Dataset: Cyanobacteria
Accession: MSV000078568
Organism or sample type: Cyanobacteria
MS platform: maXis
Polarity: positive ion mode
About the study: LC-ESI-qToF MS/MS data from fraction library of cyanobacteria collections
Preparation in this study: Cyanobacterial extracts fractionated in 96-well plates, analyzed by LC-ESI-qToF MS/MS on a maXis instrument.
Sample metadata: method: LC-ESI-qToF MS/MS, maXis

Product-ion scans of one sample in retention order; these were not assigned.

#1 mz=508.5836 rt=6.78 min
ion 137.071: 7 / ion 147.067: 8 / ion 256.257: 8 / ion 270.317: 10 / ion 303.217: 8
ion 371.165: 8 / ion 373.250: 9 / ion 415.286: 7 / ion 442.241: 16 / ion 506.210: 8
ion 506.358: 9 / ion 506.584: 10 / ion 506.653: 7 / ion 508.580: 100

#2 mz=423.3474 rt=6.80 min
ion 145.103: 3 / ion 171.991: 3 / ion 184.019: 2 / ion 192.995: 3 / ion 257.092: 3
ion 360.287: 3 / ion 367.230: 4 / ion 367.329: 2 / ion 384.790: 3 / ion 385.241: 3
ion 415.444: 3 / ion 420.330: 3 / ion 421.372: 3 / ion 423.343: 100

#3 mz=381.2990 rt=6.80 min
ion 109.099: 5 / ion 157.124: 6 / ion 161.010: 6 / ion 172.121: 5 / ion 269.179: 5
ion 315.223: 10 / ion 363.318: 8 / ion 364.324: 6 / ion 365.375: 6 / ion 366.368: 9
ion 378.270: 5 / ion 379.279: 19 / ion 379.333: 5 / ion 381.296: 100

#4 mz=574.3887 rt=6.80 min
ion 172.097: 4 / ion 231.095: 4 / ion 263.124: 5 / ion 278.145: 5 / ion 297.072: 4
ion 301.204: 8 / ion 435.158: 4 / ion 465.252: 5 / ion 540.346: 8 / ion 553.375: 5
ion 571.158: 7 / ion 571.380: 8 / ion 572.366: 20 / ion 574.386: 100

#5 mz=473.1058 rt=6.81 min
ion 116.051: 14 / ion 129.147: 7 / ion 172.114: 45 / ion 220.166: 7 / ion 270.026: 8
ion 286.031: 8 / ion 288.051: 8 / ion 389.261: 8 / ion 409.160: 8 / ion 449.520: 7
ion 470.955: 8 / ion 471.105: 100 / ion 471.361: 59 / ion 473.103: 70

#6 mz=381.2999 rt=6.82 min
ion 109.099: 4 / ion 137.138: 3 / ion 213.239: 4 / ion 243.226: 4 / ion 301.140: 4
ion 315.223: 5 / ion 324.798: 4 / ion 326.058: 4 / ion 336.940: 4 / ion 363.330: 3
ion 378.180: 4 / ion 378.308: 6 / ion 379.288: 10 / ion 381.295: 100

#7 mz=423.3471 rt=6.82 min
ion 116.078: 4 / ion 118.085: 4 / ion 146.987: 4 / ion 205.139: 6 / ion 336.203: 4
ion 345.122: 4 / ion 375.117: 4 / ion 385.235: 5 / ion 407.433: 6 / ion 420.052: 4
ion 420.330: 4 / ion 420.358: 4 / ion 421.228: 19 / ion 423.342: 100

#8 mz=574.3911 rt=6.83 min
ion 206.143: 4 / ion 235.134: 3 / ion 295.150: 3 / ion 301.209: 3 / ion 437.182: 4
ion 441.236: 4 / ion 509.348: 4 / ion 552.691: 4 / ion 572.301: 3 / ion 572.358: 4
ion 572.403: 3 / ion 572.435: 4 / ion 572.752: 3 / ion 574.386: 100

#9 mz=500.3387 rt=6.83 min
ion 132.077: 4 / ion 158.964: 4 / ion 226.951: 24 / ion 246.124: 5 / ion 262.120: 4
ion 358.306: 6 / ion 362.931: 8 / ion 395.312: 6 / ion 430.920: 4 / ion 462.289: 4
ion 497.330: 7 / ion 497.569: 12 / ion 498.504: 4 / ion 500.333: 100

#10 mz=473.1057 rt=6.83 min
ion 97.101: 8 / ion 113.091: 7 / ion 116.055: 14 / ion 143.115: 7 / ion 165.025: 7
ion 171.010: 9 / ion 172.112: 27 / ion 173.118: 7 / ion 317.224: 7 / ion 393.308: 9
ion 395.153: 7 / ion 471.105: 100 / ion 471.364: 42 / ion 473.101: 50

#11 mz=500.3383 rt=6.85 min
ion 158.964: 23 / ion 169.090: 6 / ion 182.082: 6 / ion 226.952: 31 / ion 320.900: 7
ion 398.154: 8 / ion 443.136: 6 / ion 497.390: 7 / ion 497.820: 6 / ion 498.029: 8
ion 498.317: 8 / ion 498.350: 11 / ion 498.669: 8 / ion 500.332: 100

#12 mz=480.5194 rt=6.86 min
ion 166.052: 43 / ion 168.064: 49 / ion 187.090: 54 / ion 229.274: 54 / ion 284.343: 43
ion 292.054: 43 / ion 321.207: 54 / ion 439.315: 47 / ion 441.236: 100 / ion 441.775: 45
ion 443.295: 53 / ion 459.247: 49 / ion 477.317: 46 / ion 478.411: 49

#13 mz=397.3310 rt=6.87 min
ion 103.099: 2 / ion 158.964: 2 / ion 251.241: 2 / ion 253.090: 2 / ion 286.307: 2
ion 288.842: 2 / ion 314.099: 2 / ion 343.126: 3 / ion 350.202: 3 / ion 360.129: 2
ion 375.276: 3 / ion 394.421: 2 / ion 395.366: 4 / ion 397.329: 100

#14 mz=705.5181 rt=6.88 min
ion 226.952: 31 / ion 235.162: 11 / ion 397.328: 24 / ion 407.182: 11 / ion 430.918: 18
ion 435.179: 10 / ion 534.342: 10 / ion 634.890: 14 / ion 638.382: 14 / ion 703.242: 10
ion 703.432: 15 / ion 703.503: 17 / ion 703.556: 16 / ion 705.515: 100

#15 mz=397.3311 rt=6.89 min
ion 189.011: 3 / ion 215.109: 7 / ion 263.133: 4 / ion 264.083: 3 / ion 306.085: 4
ion 324.292: 3 / ion 329.250: 4 / ion 330.266: 5 / ion 331.189: 3 / ion 369.992: 3
ion 382.333: 3 / ion 395.290: 4 / ion 395.359: 3 / ion 397.327: 100

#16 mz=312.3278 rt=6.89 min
ion 103.096: 10 / ion 153.123: 7 / ion 158.966: 8 / ion 170.966: 7 / ion 181.207: 9
ion 187.163: 7 / ion 256.261: 28 / ion 257.268: 11 / ion 270.290: 7 / ion 275.264: 6
ion 292.199: 7 / ion 293.286: 7 / ion 310.310: 13 / ion 312.323: 100

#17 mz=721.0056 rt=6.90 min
ion 172.889: 5 / ion 191.152: 4 / ion 222.074: 4 / ion 226.949: 9 / ion 293.211: 6
ion 315.193: 8 / ion 317.207: 100 / ion 317.312: 5 / ion 318.209: 15 / ion 447.897: 4
ion 466.533: 5 / ion 671.454: 4 / ion 718.826: 5 / ion 719.485: 15

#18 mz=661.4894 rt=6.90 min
ion 221.070: 7 / ion 226.949: 9 / ion 252.880: 8 / ion 264.173: 7 / ion 382.316: 9
ion 524.342: 9 / ion 531.335: 9 / ion 595.883: 7 / ion 622.989: 7 / ion 640.088: 9
ion 658.477: 9 / ion 659.414: 9 / ion 659.516: 11 / ion 661.483: 100

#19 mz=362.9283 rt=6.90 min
ion 75.922: 5 / ion 103.060: 6 / ion 104.055: 5 / ion 105.068: 26 / ion 106.070: 10
ion 122.095: 14 / ion 158.960: 17 / ion 226.950: 26 / ion 256.259: 12 / ion 284.289: 6
ion 360.325: 100 / ion 361.226: 8 / ion 361.325: 68 / ion 361.424: 5

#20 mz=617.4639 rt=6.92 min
ion 119.084: 10 / ion 136.082: 12 / ion 158.961: 9 / ion 178.102: 9 / ion 226.959: 13
ion 291.124: 9 / ion 333.074: 9 / ion 334.306: 11 / ion 502.470: 9 / ion 566.010: 9
ion 585.384: 10 / ion 608.943: 11 / ion 615.412: 21 / ion 617.456: 100

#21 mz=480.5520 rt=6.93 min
ion 100.073: 23 / ion 154.048: 25 / ion 155.025: 27 / ion 169.068: 24 / ion 257.270: 26
ion 336.304: 23 / ion 354.363: 21 / ion 355.274: 22 / ion 362.813: 23 / ion 382.306: 100
ion 412.320: 25 / ion 476.791: 22 / ion 477.350: 38 / ion 478.312: 21

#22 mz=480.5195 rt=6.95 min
ion 130.128: 10 / ion 222.264: 10 / ion 228.231: 12 / ion 256.257: 16 / ion 256.288: 7
ion 310.885: 7 / ion 382.307: 29 / ion 383.301: 7 / ion 408.185: 9 / ion 441.242: 10
ion 450.130: 7 / ion 477.271: 8 / ion 477.356: 12 / ion 480.514: 100

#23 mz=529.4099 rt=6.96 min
ion 119.089: 5 / ion 187.090: 5 / ion 216.153: 5 / ion 221.159: 7 / ion 226.950: 5
ion 247.833: 7 / ion 249.150: 7 / ion 290.105: 5 / ion 362.927: 7 / ion 382.318: 9
ion 453.334: 6 / ion 526.822: 12 / ion 527.358: 10 / ion 529.406: 100

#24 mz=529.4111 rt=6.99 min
ion 142.939: 5 / ion 158.966: 4 / ion 211.048: 4 / ion 215.098: 4 / ion 226.949: 9
ion 371.234: 4 / ion 372.758: 4 / ion 417.231: 4 / ion 476.785: 4 / ion 487.376: 8
ion 488.377: 4 / ion 488.978: 4 / ion 527.337: 4 / ion 529.404: 100

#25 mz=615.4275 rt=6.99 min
ion 177.116: 10 / ion 217.114: 9 / ion 233.169: 9 / ion 235.164: 9 / ion 360.322: 16
ion 361.209: 15 / ion 369.197: 10 / ion 377.295: 11 / ion 456.318: 10 / ion 595.704: 11
ion 612.424: 17 / ion 613.404: 18 / ion 613.882: 11 / ion 615.421: 100

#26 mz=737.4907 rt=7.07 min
ion 145.097: 16 / ion 158.963: 18 / ion 175.130: 10 / ion 226.948: 12 / ion 261.075: 9
ion 321.186: 9 / ion 362.924: 15 / ion 380.300: 10 / ion 382.305: 100 / ion 383.311: 10
ion 430.918: 9 / ion 734.383: 9 / ion 735.521: 10 / ion 737.488: 32

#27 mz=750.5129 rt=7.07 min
ion 383.322: 12 / ion 391.280: 19 / ion 431.355: 10 / ion 549.329: 9 / ion 571.383: 9
ion 615.429: 24 / ion 709.385: 100 / ion 710.385: 28 / ion 711.385: 44 / ion 712.373: 11
ion 746.838: 10 / ion 746.997: 10 / ion 747.862: 13 / ion 750.516: 22

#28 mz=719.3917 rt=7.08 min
ion 226.950: 11 / ion 317.207: 58 / ion 318.207: 11 / ion 360.329: 10 / ion 520.286: 13
ion 553.398: 11 / ion 615.419: 50 / ion 616.418: 25 / ion 651.398: 100 / ion 652.398: 38
ion 653.402: 61 / ion 654.394: 28 / ion 716.260: 12 / ion 717.261: 10

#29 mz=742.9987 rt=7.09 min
ion 284.118: 10 / ion 339.189: 9 / ion 341.192: 8 / ion 382.308: 100 / ion 382.672: 9
ion 383.306: 21 / ion 486.262: 8 / ion 494.559: 8 / ion 563.454: 9 / ion 739.481: 10
ion 739.552: 8 / ion 740.533: 8 / ion 740.984: 8 / ion 742.995: 28

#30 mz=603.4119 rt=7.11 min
ion 158.968: 3 / ion 166.049: 3 / ion 179.051: 3 / ion 207.047: 5 / ion 296.109: 3
ion 364.132: 7 / ion 368.343: 3 / ion 567.400: 3 / ion 570.372: 3 / ion 593.102: 3
ion 601.292: 3 / ion 601.415: 9 / ion 601.463: 3 / ion 603.405: 100

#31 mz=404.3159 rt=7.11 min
ion 226.947: 4 / ion 231.107: 6 / ion 234.185: 5 / ion 255.209: 4 / ion 314.247: 4
ion 343.290: 4 / ion 352.216: 5 / ion 360.324: 8 / ion 368.790: 5 / ion 386.297: 6
ion 401.345: 4 / ion 402.251: 4 / ion 402.762: 5 / ion 404.311: 100

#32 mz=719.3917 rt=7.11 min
ion 226.950: 12 / ion 317.205: 49 / ion 615.415: 42 / ion 616.428: 28 / ion 617.432: 16
ion 619.372: 13 / ion 651.393: 100 / ion 652.394: 34 / ion 653.400: 49 / ion 654.391: 16
ion 664.437: 12 / ion 673.368: 19 / ion 717.477: 15 / ion 719.388: 30

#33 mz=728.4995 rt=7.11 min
ion 156.135: 11 / ion 226.953: 14 / ion 320.856: 15 / ion 331.220: 13 / ion 431.340: 10
ion 513.222: 10 / ion 552.105: 12 / ion 553.411: 10 / ion 655.928: 10 / ion 658.464: 13
ion 685.437: 24 / ion 686.424: 10 / ion 725.182: 10 / ion 728.492: 100

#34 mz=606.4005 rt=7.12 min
ion 209.065: 5 / ion 236.091: 5 / ion 278.092: 7 / ion 299.271: 4 / ion 349.197: 4
ion 364.133: 7 / ion 388.859: 4 / ion 602.880: 5 / ion 603.405: 100 / ion 603.494: 8
ion 603.909: 56 / ion 604.029: 5 / ion 604.410: 48 / ion 606.392: 18

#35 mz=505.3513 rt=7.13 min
ion 206.052: 8 / ion 320.868: 8 / ion 388.855: 7 / ion 445.317: 7 / ion 465.233: 9
ion 502.344: 53 / ion 502.490: 33 / ion 502.784: 10 / ion 502.851: 23 / ion 503.148: 8
ion 503.341: 17 / ion 503.497: 32 / ion 503.848: 21 / ion 505.350: 100

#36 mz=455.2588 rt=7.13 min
ion 135.113: 9 / ion 162.894: 9 / ion 175.113: 9 / ion 245.026: 10 / ion 313.096: 7
ion 381.314: 8 / ion 383.817: 9 / ion 387.246: 8 / ion 389.315: 11 / ion 413.376: 8
ion 453.286: 10 / ion 453.332: 18 / ion 453.385: 8 / ion 455.253: 100

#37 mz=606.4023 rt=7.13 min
ion 364.140: 7 / ion 455.270: 4 / ion 468.269: 5 / ion 598.383: 4 / ion 602.367: 4
ion 602.898: 5 / ion 603.405: 100 / ion 603.487: 6 / ion 603.906: 67 / ion 604.284: 4
ion 604.407: 31 / ion 604.500: 4 / ion 604.561: 4 / ion 606.396: 22

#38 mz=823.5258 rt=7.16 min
ion 158.961: 4 / ion 349.193: 7 / ion 466.539: 9 / ion 494.565: 100 / ion 495.568: 62
ion 496.570: 18 / ion 497.586: 4 / ion 502.497: 8 / ion 503.493: 4 / ion 567.273: 6
ion 569.335: 4 / ion 698.435: 4 / ion 821.526: 4 / ion 823.519: 43

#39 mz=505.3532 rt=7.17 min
ion 178.121: 22 / ion 184.888: 15 / ion 264.196: 12 / ion 427.234: 14 / ion 441.298: 13
ion 467.251: 15 / ion 502.348: 95 / ion 502.417: 13 / ion 502.494: 51 / ion 502.847: 100
ion 503.351: 39 / ion 503.496: 64 / ion 503.842: 14 / ion 505.352: 57

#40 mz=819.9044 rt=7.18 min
ion 494.564: 100 / ion 495.568: 36 / ion 496.569: 10 / ion 567.282: 3 / ion 568.279: 3
ion 771.497: 2 / ion 815.541: 2

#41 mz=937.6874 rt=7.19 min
ion 166.047: 8 / ion 218.188: 9 / ion 239.235: 9 / ion 281.190: 9 / ion 441.243: 14
ion 448.347: 8 / ion 494.563: 24 / ion 495.565: 12 / ion 522.599: 11 / ion 737.304: 9
ion 799.803: 10 / ion 934.622: 16 / ion 935.485: 13 / ion 937.679: 100

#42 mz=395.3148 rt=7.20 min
ion 124.033: 9 / ion 158.961: 10 / ion 171.109: 10 / ion 173.099: 9 / ion 213.161: 10
ion 226.945: 9 / ion 245.993: 8 / ion 291.061: 8 / ion 329.241: 63 / ion 330.252: 20
ion 333.290: 9 / ion 393.207: 12 / ion 393.298: 28 / ion 395.312: 100

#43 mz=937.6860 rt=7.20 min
ion 323.100: 7 / ion 439.227: 8 / ion 455.253: 10 / ion 465.204: 11 / ion 494.570: 22
ion 495.569: 10 / ion 498.909: 9 / ion 518.313: 8 / ion 522.582: 9 / ion 655.343: 8
ion 867.644: 9 / ion 934.446: 14 / ion 935.450: 7 / ion 937.678: 100

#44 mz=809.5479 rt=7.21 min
ion 146.127: 22 / ion 175.119: 31 / ion 329.234: 29 / ion 335.218: 25 / ion 360.268: 26
ion 366.177: 23 / ion 480.555: 31 / ion 549.229: 25 / ion 550.364: 23 / ion 554.227: 25
ion 590.203: 22 / ion 604.426: 25 / ion 807.267: 25 / ion 807.528: 100

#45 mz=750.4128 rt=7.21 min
ion 200.082: 10 / ion 235.082: 10 / ion 250.160: 10 / ion 300.981: 9 / ion 465.230: 10
ion 494.569: 11 / ion 709.380: 100 / ion 710.379: 57 / ion 711.386: 31 / ion 714.950: 10
ion 747.485: 15 / ion 747.583: 11 / ion 747.860: 11 / ion 748.561: 14

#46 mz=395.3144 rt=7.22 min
ion 158.963: 9 / ion 160.135: 5 / ion 168.040: 5 / ion 204.003: 4 / ion 226.956: 9
ion 284.826: 5 / ion 323.200: 4 / ion 326.083: 5 / ion 329.242: 37 / ion 330.250: 11
ion 382.181: 4 / ion 393.212: 5 / ion 393.296: 10 / ion 395.310: 100

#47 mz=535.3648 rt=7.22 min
ion 124.052: 4 / ion 179.067: 7 / ion 225.068: 5 / ion 413.275: 5 / ion 465.214: 7
ion 466.221: 6 / ion 469.267: 7 / ion 495.298: 100 / ion 496.304: 41 / ion 498.311: 5
ion 502.345: 4 / ion 504.307: 4 / ion 533.326: 5 / ion 533.373: 13

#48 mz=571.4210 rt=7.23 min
ion 104.993: 10 / ion 149.123: 10 / ion 164.057: 10 / ion 207.127: 10 / ion 262.036: 10
ion 279.088: 9 / ion 315.132: 10 / ion 398.297: 11 / ion 495.302: 12 / ion 548.898: 9
ion 567.614: 11 / ion 569.324: 15 / ion 569.372: 28 / ion 571.419: 100

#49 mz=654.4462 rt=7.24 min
ion 175.058: 9 / ion 261.103: 9 / ion 263.123: 12 / ion 264.124: 20 / ion 274.218: 8
ion 485.366: 7 / ion 504.807: 7 / ion 615.412: 12 / ion 633.319: 12 / ion 651.318: 9
ion 651.405: 13 / ion 652.315: 9 / ion 652.406: 8 / ion 654.440: 100

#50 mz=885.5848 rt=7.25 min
ion 301.138: 2 / ion 411.344: 3 / ion 413.265: 37 / ion 414.264: 14 / ion 415.278: 3
ion 493.342: 2 / ion 494.561: 44 / ion 495.298: 100 / ion 495.565: 18 / ion 496.300: 32
ion 496.562: 4 / ion 497.301: 7 / ion 513.305: 3 / ion 882.625: 3

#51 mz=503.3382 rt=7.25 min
ion 132.986: 31 / ion 158.968: 41 / ion 175.147: 34 / ion 191.061: 36 / ion 233.205: 40
ion 367.266: 33 / ion 389.365: 38 / ion 402.266: 39 / ion 406.328: 33 / ion 433.186: 42
ion 465.262: 30 / ion 466.233: 31 / ion 500.995: 30 / ion 501.363: 100

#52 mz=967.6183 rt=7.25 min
ion 226.951: 14 / ion 317.209: 5 / ion 465.014: 5 / ion 493.136: 6 / ion 494.563: 89
ion 495.296: 100 / ion 495.566: 34 / ion 496.125: 5 / ion 496.300: 46 / ion 496.572: 11
ion 497.308: 11 / ion 503.278: 5 / ion 597.895: 5 / ion 695.377: 5

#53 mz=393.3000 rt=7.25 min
ion 103.947: 5 / ion 149.022: 100 / ion 150.025: 29 / ion 167.033: 15 / ion 168.034: 7
ion 173.093: 6 / ion 188.975: 5 / ion 226.950: 5 / ion 255.212: 8 / ion 347.269: 6
ion 348.320: 8 / ion 368.813: 5 / ion 391.280: 7 / ion 393.296: 88

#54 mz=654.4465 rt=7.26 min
ion 161.116: 10 / ion 178.160: 9 / ion 226.947: 11 / ion 263.127: 8 / ion 414.262: 9
ion 470.351: 9 / ion 545.363: 8 / ion 559.264: 13 / ion 617.887: 9 / ion 638.509: 8
ion 651.309: 18 / ion 651.416: 18 / ion 652.407: 15 / ion 654.439: 100

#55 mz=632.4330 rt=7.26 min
ion 158.960: 16 / ion 163.120: 7 / ion 226.950: 34 / ion 362.923: 18 / ion 376.215: 9
ion 430.911: 16 / ion 496.300: 10 / ion 498.890: 9 / ion 566.887: 10 / ion 611.912: 8
ion 628.894: 8 / ion 629.460: 13 / ion 630.421: 14 / ion 632.427: 100

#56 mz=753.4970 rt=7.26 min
ion 301.132: 12 / ion 365.293: 12 / ion 413.262: 61 / ion 414.267: 17 / ion 693.338: 11
ion 709.379: 60 / ion 710.383: 23 / ion 711.382: 49 / ion 712.382: 29 / ion 749.482: 13
ion 750.004: 51 / ion 751.118: 11 / ion 751.518: 25 / ion 753.488: 100

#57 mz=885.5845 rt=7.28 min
ion 141.018: 5 / ion 162.111: 5 / ion 195.068: 6 / ion 226.951: 9 / ion 327.184: 5
ion 413.265: 18 / ion 414.274: 7 / ion 494.564: 100 / ion 495.299: 41 / ion 495.565: 31
ion 496.307: 16 / ion 496.568: 11 / ion 665.429: 6 / ion 882.595: 7

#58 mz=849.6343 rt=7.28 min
ion 226.955: 24 / ion 270.179: 8 / ion 375.206: 9 / ion 449.160: 10 / ion 459.337: 9
ion 460.417: 8 / ion 522.593: 24 / ion 523.591: 19 / ion 524.610: 11 / ion 537.334: 9
ion 708.456: 10 / ion 782.153: 9 / ion 847.518: 9 / ion 849.631: 100

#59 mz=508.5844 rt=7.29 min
ion 111.005: 9 / ion 142.932: 7 / ion 209.006: 11 / ion 226.262: 7 / ion 257.073: 7
ion 443.326: 7 / ion 467.247: 9 / ion 469.271: 24 / ion 490.538: 10 / ion 505.349: 9
ion 506.353: 14 / ion 506.387: 9 / ion 506.433: 8 / ion 508.579: 100

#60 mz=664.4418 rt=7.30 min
ion 226.951: 11 / ion 243.152: 8 / ion 329.251: 8 / ion 356.173: 9 / ion 362.928: 9
ion 438.302: 8 / ion 465.252: 7 / ion 620.757: 7 / ion 632.430: 8 / ion 632.937: 22
ion 644.344: 7 / ion 661.458: 11 / ion 662.445: 13 / ion 664.440: 100

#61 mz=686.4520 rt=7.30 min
ion 192.070: 11 / ion 194.116: 10 / ion 398.190: 11 / ion 451.234: 10 / ion 539.016: 10
ion 547.203: 10 / ion 599.392: 10 / ion 629.411: 12 / ion 640.082: 11 / ion 683.389: 11
ion 683.458: 11 / ion 684.390: 12 / ion 684.917: 12 / ion 686.447: 100

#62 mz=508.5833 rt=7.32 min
ion 140.107: 5 / ion 183.063: 5 / ion 198.107: 5 / ion 239.055: 5 / ion 251.127: 5
ion 270.304: 8 / ion 439.351: 5 / ion 469.271: 18 / ion 470.272: 13 / ion 492.558: 5
ion 505.525: 6 / ion 506.357: 7 / ion 506.532: 10 / ion 508.580: 100

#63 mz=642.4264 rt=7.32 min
ion 223.048: 7 / ion 226.953: 6 / ion 323.264: 6 / ion 330.153: 6 / ion 333.273: 11
ion 386.258: 8 / ion 419.269: 7 / ion 460.215: 7 / ion 543.348: 9 / ion 577.386: 6
ion 612.903: 6 / ion 639.412: 9 / ion 640.719: 7 / ion 642.424: 100

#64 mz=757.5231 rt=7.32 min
ion 115.074: 8 / ion 222.053: 8 / ion 413.276: 8 / ion 430.931: 9 / ion 689.435: 8
ion 692.871: 8 / ion 712.380: 8 / ion 728.477: 13 / ion 752.464: 9 / ion 753.483: 27
ion 754.495: 20 / ion 755.489: 25 / ion 755.549: 13 / ion 757.513: 100

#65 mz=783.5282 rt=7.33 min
ion 226.951: 14 / ion 301.085: 12 / ion 302.090: 16 / ion 469.277: 18 / ion 555.313: 16
ion 709.450: 15 / ion 710.446: 10 / ion 737.535: 13 / ion 779.521: 16 / ion 780.018: 13
ion 780.035: 16 / ion 780.549: 17 / ion 781.526: 14 / ion 783.522: 100

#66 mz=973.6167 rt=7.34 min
ion 226.947: 19 / ion 347.088: 18 / ion 363.083: 11 / ion 430.917: 10 / ion 463.136: 18
ion 494.562: 21 / ion 522.604: 11 / ion 535.158: 18 / ion 547.236: 22 / ion 659.364: 11
ion 702.866: 18 / ion 731.376: 11 / ion 838.576: 10 / ion 973.604: 100

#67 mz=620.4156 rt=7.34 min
ion 146.113: 8 / ion 164.141: 6 / ion 199.019: 6 / ion 200.115: 7 / ion 282.155: 7
ion 297.095: 7 / ion 320.090: 7 / ion 616.626: 6 / ion 617.397: 22 / ion 617.445: 9
ion 617.907: 6 / ion 618.420: 10 / ion 618.455: 9 / ion 620.409: 100

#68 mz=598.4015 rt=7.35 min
ion 226.949: 12 / ion 294.932: 5 / ion 316.125: 5 / ion 362.911: 6 / ion 363.924: 5
ion 414.749: 5 / ion 430.906: 5 / ion 482.301: 6 / ion 576.979: 6 / ion 595.381: 6
ion 595.913: 9 / ion 596.371: 6 / ion 596.412: 8 / ion 598.393: 100

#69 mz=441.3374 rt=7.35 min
ion 227.028: 6 / ion 256.132: 7 / ion 257.244: 7 / ion 312.336: 7 / ion 378.377: 7
ion 424.342: 7 / ion 438.275: 6 / ion 438.350: 5 / ion 438.505: 6 / ion 438.796: 9
ion 439.235: 6 / ion 439.336: 9 / ion 441.333: 100

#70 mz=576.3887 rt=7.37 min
ion 118.139: 5 / ion 155.100: 5 / ion 226.958: 9 / ion 439.754: 5 / ion 441.341: 6
ion 514.432: 7 / ion 527.328: 5 / ion 551.681: 5 / ion 573.407: 15 / ion 573.896: 8
ion 573.934: 5 / ion 574.403: 13 / ion 574.439: 6 / ion 576.382: 100

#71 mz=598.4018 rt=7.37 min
ion 122.061: 8 / ion 158.961: 6 / ion 169.059: 7 / ion 206.138: 7 / ion 219.109: 6
ion 226.951: 18 / ion 316.073: 8 / ion 325.247: 6 / ion 362.920: 7 / ion 595.053: 10
ion 595.388: 7 / ion 595.918: 6 / ion 596.389: 13 / ion 598.396: 100

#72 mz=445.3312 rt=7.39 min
ion 163.070: 3 / ion 206.066: 4 / ion 255.123: 4 / ion 306.138: 3 / ion 335.310: 3
ion 381.297: 3 / ion 399.247: 3 / ion 442.345: 3 / ion 443.045: 4 / ion 443.298: 4
ion 443.316: 3 / ion 443.344: 7 / ion 443.444: 3 / ion 445.329: 100

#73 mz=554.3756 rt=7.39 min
ion 112.084: 6 / ion 171.117: 6 / ion 177.116: 5 / ion 232.130: 6 / ion 274.212: 5
ion 292.738: 5 / ion 416.280: 6 / ion 485.183: 6 / ion 485.363: 6 / ion 517.199: 5
ion 543.879: 10 / ion 551.886: 5 / ion 552.383: 9 / ion 554.372: 100

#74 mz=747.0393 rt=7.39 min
ion 343.225: 3 / ion 344.223: 2 / ion 345.239: 100 / ion 346.243: 28 / ion 347.251: 4
ion 373.269: 7 / ion 494.559: 3 / ion 499.336: 3 / ion 709.375: 18 / ion 710.384: 11
ion 711.376: 8 / ion 743.545: 2 / ion 743.994: 2 / ion 744.812: 2

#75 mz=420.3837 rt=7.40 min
ion 147.115: 9 / ion 151.035: 15 / ion 169.041: 8 / ion 216.917: 12 / ion 219.929: 11
ion 226.952: 9 / ion 306.135: 9 / ion 343.368: 9 / ion 384.832: 8 / ion 385.230: 7
ion 412.039: 7 / ion 418.365: 6 / ion 420.381: 100

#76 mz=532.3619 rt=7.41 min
ion 151.133: 5 / ion 198.063: 4 / ion 226.950: 8 / ion 227.953: 6 / ion 277.196: 5
ion 330.209: 5 / ion 360.774: 6 / ion 458.706: 5 / ion 467.263: 8 / ion 495.290: 5
ion 495.322: 6 / ion 529.373: 6 / ion 530.519: 10 / ion 532.358: 100

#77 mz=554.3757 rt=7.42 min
ion 246.847: 9 / ion 252.884: 8 / ion 266.245: 8 / ion 298.274: 8 / ion 328.111: 8
ion 342.687: 9 / ion 420.371: 15 / ion 517.254: 10 / ion 518.839: 8 / ion 520.327: 8
ion 552.366: 9 / ion 552.388: 9 / ion 552.430: 13 / ion 554.370: 100

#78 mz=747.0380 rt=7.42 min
ion 111.114: 7 / ion 117.069: 8 / ion 151.040: 7 / ion 176.140: 7 / ion 192.962: 7
ion 345.239: 100 / ion 346.240: 22 / ion 373.269: 13 / ion 566.904: 9 / ion 709.378: 70
ion 710.387: 9 / ion 711.374: 12 / ion 742.987: 15 / ion 743.992: 8

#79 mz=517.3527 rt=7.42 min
ion 167.111: 5 / ion 182.090: 6 / ion 211.143: 7 / ion 277.170: 5 / ion 285.933: 5
ion 311.941: 6 / ion 403.906: 6 / ion 419.254: 5 / ion 451.380: 13 / ion 453.241: 5
ion 453.369: 6 / ion 514.425: 6 / ion 515.361: 25 / ion 517.348: 100

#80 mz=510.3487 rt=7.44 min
ion 158.970: 4 / ion 239.054: 3 / ion 338.306: 3 / ion 467.263: 3 / ion 469.272: 7
ion 470.275: 6 / ion 499.858: 4 / ion 507.227: 3 / ion 507.362: 6 / ion 507.565: 4
ion 508.372: 4 / ion 508.456: 4 / ion 508.580: 100 / ion 510.345: 54

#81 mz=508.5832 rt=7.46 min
ion 151.147: 6 / ion 257.297: 5 / ion 321.179: 5 / ion 373.043: 5 / ion 373.215: 6
ion 425.172: 5 / ion 463.339: 5 / ion 467.258: 11 / ion 469.273: 13 / ion 470.267: 9
ion 474.818: 6 / ion 505.351: 13 / ion 505.404: 6 / ion 508.582: 100

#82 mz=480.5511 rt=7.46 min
ion 182.123: 7 / ion 190.927: 7 / ion 208.178: 8 / ion 223.090: 8 / ion 228.266: 7
ion 229.238: 8 / ion 256.262: 12 / ion 257.260: 8 / ion 257.303: 8 / ion 400.294: 7
ion 436.495: 8 / ion 463.386: 7 / ion 477.350: 7 / ion 480.550: 100

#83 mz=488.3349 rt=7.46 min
ion 216.920: 6 / ion 247.106: 6 / ion 284.918: 5 / ion 293.215: 5 / ion 421.216: 5
ion 433.324: 5 / ion 444.243: 6 / ion 453.296: 5 / ion 458.826: 5 / ion 477.850: 5
ion 485.289: 6 / ion 485.357: 9 / ion 485.789: 6 / ion 488.333: 100

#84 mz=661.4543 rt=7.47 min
ion 140.115: 6 / ion 235.163: 6 / ion 275.129: 5 / ion 319.223: 7 / ion 376.186: 5
ion 456.254: 5 / ion 583.386: 5 / ion 608.127: 5 / ion 644.418: 5 / ion 646.949: 5
ion 659.326: 7 / ion 659.461: 5 / ion 659.479: 8 / ion 661.451: 100

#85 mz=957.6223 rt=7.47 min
ion 208.069: 7 / ion 226.951: 12 / ion 374.309: 8 / ion 494.564: 10 / ion 495.566: 8
ion 528.381: 7 / ion 821.542: 7 / ion 953.679: 15 / ion 954.680: 16 / ion 955.265: 7
ion 955.596: 9 / ion 955.610: 9 / ion 955.669: 15 / ion 957.611: 100

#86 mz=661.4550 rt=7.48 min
ion 133.092: 3 / ion 173.096: 3 / ion 226.947: 3 / ion 286.057: 3 / ion 320.859: 4
ion 455.246: 3 / ion 524.821: 4 / ion 617.328: 4 / ion 639.752: 5 / ion 658.439: 3
ion 658.530: 5 / ion 659.332: 6 / ion 659.485: 8 / ion 661.447: 100

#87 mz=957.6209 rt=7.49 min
ion 366.211: 9 / ion 408.888: 9 / ion 467.552: 18 / ion 483.312: 12 / ion 598.372: 9
ion 659.355: 11 / ion 701.370: 14 / ion 817.557: 9 / ion 953.669: 16 / ion 954.675: 40
ion 955.546: 17 / ion 955.597: 22 / ion 955.644: 11 / ion 957.608: 100

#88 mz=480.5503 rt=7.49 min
ion 142.937: 4 / ion 256.262: 4 / ion 256.293: 5 / ion 345.887: 4 / ion 346.206: 5
ion 361.242: 4 / ion 372.250: 4 / ion 382.410: 4 / ion 447.293: 4 / ion 470.403: 5
ion 477.309: 3 / ion 478.423: 4 / ion 478.773: 4 / ion 480.547: 100

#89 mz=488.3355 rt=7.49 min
ion 178.993: 8 / ion 208.062: 8 / ion 216.926: 9 / ion 247.112: 8 / ion 284.816: 11
ion 320.162: 12 / ion 369.165: 8 / ion 372.918: 9 / ion 375.199: 10 / ion 473.439: 8
ion 480.275: 8 / ion 485.356: 10 / ion 486.365: 12 / ion 488.329: 100

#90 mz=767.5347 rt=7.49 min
ion 226.949: 38 / ion 419.244: 9 / ion 430.916: 10 / ion 469.275: 16 / ion 497.308: 14
ion 498.899: 33 / ion 509.267: 9 / ion 511.291: 10 / ion 539.334: 12 / ion 587.497: 10
ion 747.172: 10 / ion 764.516: 14 / ion 765.504: 53 / ion 767.524: 100

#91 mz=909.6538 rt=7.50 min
ion 158.965: 8 / ion 226.949: 40 / ion 260.874: 8 / ion 362.921: 15 / ion 430.909: 11
ion 458.185: 7 / ion 498.897: 11 / ion 509.325: 8 / ion 522.592: 13 / ion 566.886: 9
ion 770.837: 10 / ion 906.666: 10 / ion 907.667: 14 / ion 909.649: 100
